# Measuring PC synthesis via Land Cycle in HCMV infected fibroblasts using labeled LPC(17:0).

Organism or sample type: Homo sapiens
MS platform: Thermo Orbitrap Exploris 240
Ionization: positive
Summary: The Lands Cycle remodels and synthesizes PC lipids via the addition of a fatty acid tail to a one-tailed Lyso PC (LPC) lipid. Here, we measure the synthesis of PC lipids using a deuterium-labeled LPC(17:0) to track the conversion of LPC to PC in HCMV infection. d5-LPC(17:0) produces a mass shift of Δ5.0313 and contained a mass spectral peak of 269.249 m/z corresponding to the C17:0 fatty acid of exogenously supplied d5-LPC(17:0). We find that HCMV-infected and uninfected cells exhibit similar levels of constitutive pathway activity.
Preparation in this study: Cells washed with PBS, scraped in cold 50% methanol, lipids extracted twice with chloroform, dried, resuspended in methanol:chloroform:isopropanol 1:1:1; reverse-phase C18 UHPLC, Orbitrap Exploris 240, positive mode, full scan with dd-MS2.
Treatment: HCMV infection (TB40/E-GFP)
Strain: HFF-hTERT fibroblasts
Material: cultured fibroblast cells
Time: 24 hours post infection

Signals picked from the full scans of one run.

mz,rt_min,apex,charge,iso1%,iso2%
513.843,1.00,9.0e4,-,-,-
288.922,1.27,1.5e5,-,-,-
718.467,1.42,8.0e4,-,-,-
490.652,1.43,1.9e5,-,-,-
258.818,1.43,7.6e4,-,-,-
770.535,1.45,3.4e5,-,-,-
430.697,1.45,2.7e5,-,-,-
774.529,1.45,2.5e5,-,-,-
842.398,1.45,2.4e5,-,-,-
606.570,1.45,2.3e5,-,-,-
432.694,1.45,2.2e5,-,-,-
765.579,1.45,2.1e5,-,-,-
548.611,1.45,2.1e5,-,-,-
546.614,1.45,1.6e5,-,-,-
256.821,1.45,1.4e5,-,-,-
374.735,1.45,1.3e5,-,-,-
759.663,1.45,1.3e5,-,-,-
370.741,1.45,8.9e4,-,-,-
494.646,1.45,7.8e4,-,-,-
761.660,1.45,7.6e4,-,-,-
750.713,1.45,7.5e4,-,-,-
754.707,1.45,7.3e4,-,-,-
955.357,1.45,6.6e4,-,-,-
604.572,1.46,1.8e5,-,-,-
1014.277,1.46,1.6e5,-,-,-
752.465,1.46,1.2e5,-,-,-
668.522,1.46,1.1e5,-,-,-
811.422,1.46,8.8e4,-,-,-
952.362,1.46,7.8e4,-,-,-
1305.106,1.48,2.0e5,-,-,-
1314.055,1.48,1.3e5,-,-,-
726.481,1.48,1.3e5,-,-,-
755.668,1.48,1.1e5,-,-,-
1012.280,1.48,1.1e5,-,-,-
1287.282,1.48,9.1e4,-,-,-
725.482,1.48,8.8e4,-,-,-
1302.074,1.48,8.1e4,-,-,-
949.884,1.48,7.7e4,-,-,-
954.839,1.48,6.6e4,1,86,105
956.318,1.49,3.2e5,-,-,-
898.360,1.49,2.4e5,-,-,-
608.567,1.49,2.0e5,-,-,-
488.655,1.49,1.9e5,-,-,-
1018.271,1.49,1.6e5,-,-,-
763.582,1.49,1.5e5,-,-,-
757.666,1.49,1.4e5,-,-,-
1285.285,1.49,1.3e5,-,-,-
428.700,1.49,1.2e5,-,-,-
723.485,1.49,1.2e5,-,-,-
953.360,1.49,1.1e5,-,-,-
780.964,1.49,1.1e5,1,52,-
951.363,1.49,1.0e5,-,-,-
766.616,1.49,1.0e5,-,-,-
1278.332,1.49,9.4e4,-,-,-
758.627,1.49,9.1e4,-,-,-
486.658,1.49,8.1e4,-,-,-
1064.321,1.49,7.8e4,1,69,-
952.324,1.49,7.8e4,-,-,-
773.568,1.49,7.4e4,-,-,-
846.392,1.49,7.1e4,-,-,-
778.966,1.49,7.0e4,-,-,-
1294.234,1.49,6.9e4,-,-,-
1271.379,1.49,6.8e4,-,-,-
947.406,1.49,6.7e4,-,-,-
376.732,1.49,6.7e4,-,-,-
782.443,1.50,7.3e5,1,18,71
780.445,1.50,6.0e5,1,25,-
777.487,1.50,4.0e5,1,14,80
772.532,1.50,3.9e5,-,-,-
775.490,1.50,3.6e5,1,16,-
1308.064,1.50,3.2e5,-,-,-
778.449,1.50,2.8e5,1,21,-
767.576,1.50,2.8e5,-,-,-
1312.058,1.50,2.5e5,-,-,-
769.573,1.50,2.4e5,-,-,-
1016.274,1.50,2.0e5,-,-,-
1298.153,1.50,2.0e5,-,-,-
1291.200,1.50,1.9e5,-,-,-
762.622,1.50,1.9e5,-,-,-
1304.070,1.50,1.8e5,-,-,-
760.625,1.50,1.8e5,-,-,-
1300.151,1.50,1.8e5,-,-,-
781.481,1.50,1.8e5,-,-,-
773.493,1.50,1.8e5,-,-,-
954.321,1.50,1.8e5,-,-,-
902.354,1.50,1.7e5,-,-,-
372.738,1.50,1.7e5,-,-,-
768.538,1.50,1.6e5,-,-,-
1296.155,1.50,1.6e5,-,-,-
788.433,1.50,1.6e5,-,-,-
550.608,1.50,1.6e5,-,-,-
1288.243,1.50,1.6e5,-,-,-
776.526,1.50,1.5e5,-,-,-
764.619,1.50,1.5e5,-,-,-
1290.241,1.50,1.4e5,-,-,-
962.310,1.50,1.4e5,-,-,-
1297.195,1.50,1.3e5,-,-,-
1280.329,1.50,1.2e5,-,-,-
771.570,1.50,1.2e5,-,-,-
254.824,1.50,1.2e5,-,-,-
1299.113,1.50,1.2e5,-,-,-
1368.019,1.50,1.1e5,1,39,87
1074.233,1.50,9.8e4,-,-,-
1284.249,1.50,9.6e4,-,-,-
1364.026,1.50,8.7e4,-,-,-
1076.230,1.50,8.5e4,-,-,-
752.710,1.50,8.4e4,-,-,-
895.401,1.50,6.8e4,-,-,-
1069.277,1.50,6.8e4,-,-,-
1022.266,1.50,6.7e4,-,-,-
1136.185,1.50,6.6e4,-,-,-
1310.061,1.51,3.4e5,-,-,-
786.436,1.51,3.2e5,-,-,-
958.315,1.51,3.1e5,-,-,-
840.401,1.51,2.7e5,1,25,-
664.528,1.51,2.2e5,1,38,101
1301.109,1.51,1.7e5,-,-,-
1293.198,1.51,1.6e5,-,-,-
1294.159,1.51,1.2e5,-,-,-
1279.293,1.51,9.3e4,-,-,-
776.451,1.51,9.2e4,-,-,-
813.419,1.51,9.1e4,-,-,-
1292.238,1.51,9.1e4,-,-,-
812.421,1.51,8.6e4,-,-,-
945.927,1.51,8.2e4,1,68,-
950.882,1.51,8.0e4,-,-,-
809.426,1.51,7.3e4,-,-,-
1316.051,1.51,6.8e4,-,-,-
1056.888,1.51,6.8e4,-,-,-
953.840,1.51,6.7e4,-,-,-
844.395,1.52,1.3e5,-,-,-
1281.291,1.52,1.3e5,-,-,-
1286.245,1.52,1.3e5,-,-,-
1302.149,1.52,1.2e5,-,-,-
1309.102,1.52,7.5e4,-,-,-
754.462,1.52,7.5e4,-,-,-
1295.196,1.53,1.6e5,-,-,-
492.649,1.53,1.6e5,-,-,-
1307.106,1.53,1.3e5,-,-,-
836.407,1.53,8.3e4,-,-,-
964.306,1.53,7.8e4,-,-,-
894.365,1.53,7.6e4,-,-,-
1274.338,1.53,7.0e4,-,-,-
778.522,1.53,7.0e4,-,-,-
1072.236,1.53,6.7e4,-,-,-
1306.066,1.54,3.1e5,-,-,-
960.312,1.54,2.5e5,-,-,-
724.484,1.54,1.6e5,-,-,-
662.532,1.54,1.2e5,-,-,-
1366.022,1.54,1.1e5,-,-,-
610.564,1.54,1.0e5,-,-,-
1289.204,1.54,9.8e4,-,-,-
1276.334,1.54,9.5e4,-,-,-
1134.188,1.54,9.1e4,-,-,-
1304.143,1.54,8.2e4,-,-,-
900.357,1.55,2.3e5,-,-,-
1303.108,1.55,2.2e5,-,-,-
722.487,1.55,1.6e5,-,-,-
896.363,1.55,1.5e5,-,-,-
783.478,1.55,1.1e5,-,-,-
1132.191,1.55,1.1e5,-,-,-
550.346,1.56,2.1e5,-,-,-
838.404,1.56,1.8e5,-,-,-
528.364,1.56,1.7e5,1,34,-
536.330,1.56,1.3e5,-,-,-
810.424,1.56,1.1e5,-,-,-
753.463,1.56,7.2e4,-,-,-
476.306,1.56,6.9e4,-,-,-
720.490,1.56,6.8e4,-,-,-
1297.119,1.56,6.5e4,-,-,-
1283.288,1.57,1.2e5,-,-,-
1020.268,1.57,1.0e5,-,-,-
335.106,1.58,2.7e5,-,-,-
327.228,1.58,6.6e4,-,-,-
341.243,1.59,1.1e5,-,-,-
414.037,1.59,9.8e4,-,-,-
514.348,1.59,9.0e4,-,-,-
447.066,1.59,7.4e4,-,-,-
403.103,1.60,1.7e5,-,-,-
564.360,1.60,9.4e4,-,-,-
470.902,1.60,8.3e4,-,-,-
520.333,1.60,8.1e4,-,-,-
357.088,1.60,7.3e4,-,-,-
356.280,1.61,2.2e5,-,-,-
420.129,1.61,1.4e5,-,-,-
232.092,1.62,2.1e5,-,-,-
257.100,1.62,1.6e5,-,-,-
239.089,1.62,1.4e5,-,-,-
464.155,1.62,1.3e5,-,-,-
506.030,1.62,7.0e4,-,-,-
425.084,1.63,3.0e5,1,26,-
520.045,1.63,8.3e4,-,-,-
237.076,1.64,1.7e5,-,-,-
241.068,1.64,7.3e4,-,-,-
469.110,1.67,5.4e5,-,-,-
267.033,1.67,2.3e5,-,-,-
447.128,1.67,1.7e5,-,-,-
273.167,1.67,1.7e5,-,-,-
534.061,1.67,8.2e4,-,-,-
329.243,1.67,6.5e4,-,-,-
